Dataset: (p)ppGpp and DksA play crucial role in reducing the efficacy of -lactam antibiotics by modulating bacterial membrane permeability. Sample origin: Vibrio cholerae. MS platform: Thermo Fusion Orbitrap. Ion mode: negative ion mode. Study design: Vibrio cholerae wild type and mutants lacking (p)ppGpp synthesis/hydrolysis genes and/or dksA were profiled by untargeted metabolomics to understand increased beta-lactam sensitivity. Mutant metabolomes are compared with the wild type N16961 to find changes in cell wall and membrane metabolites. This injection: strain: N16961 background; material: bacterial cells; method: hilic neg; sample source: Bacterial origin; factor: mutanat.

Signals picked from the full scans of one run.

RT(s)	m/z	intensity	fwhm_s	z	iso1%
90	478.565	1.5e4	11	-	-
90	704.357	1.4e4	11	-	-
90	632.422	1.4e4	9	-	-
90	244.787	1.4e4	7	-	-
90	628.428	1.4e4	9	-	-
90	114.934	1.4e4	12	-	-
90	616.448	1.4e4	7	-	-
90	154.869	1.3e4	11	-	-
90	157.863	1.2e4	9	-	-
90	156.866	1.1e4	11	-	-
90	300.749	9.1e3	7	-	-
90	106.041	8.1e3	23	-	-
90	702.360	7.7e3	9	-	-
90	118.927	6.9e3	14	-	-
90	340.225	6.8e3	14	-	-
90	110.025	5.2e3	7	-	-
92	332.059	6.2e4	14	1	12
92	132.900	6.0e4	12	-	-
92	137.892	4.5e4	16	-	-
92	222.968	4.3e4	12	-	-
92	336.692	4.2e4	11	-	-
92	166.835	4.1e4	11	-	-
92	231.045	3.1e4	9	-	-
92	166.836	3.0e4	9	-	-
92	300.193	3.0e4	12	-	-
92	186.829	2.6e4	11	-	-
92	166.984	2.6e4	18	-	-
92	181.051	2.5e4	18	-	-
92	558.489	2.4e4	11	-	-
92	220.029	2.2e4	14	-	-
92	161.842	2.1e4	11	-	-
92	155.911	2.0e4	7	-	-
92	96.922	2.0e4	18	-	-
92	132.886	2.0e4	12	-	-
92	158.847	2.0e4	12	-	-
92	262.759	1.9e4	11	-	-
92	279.148	1.9e4	12	-	-
92	336.170	1.8e4	11	-	-
92	192.034	1.7e4	11	-	-
92	170.997	1.7e4	14	-	-
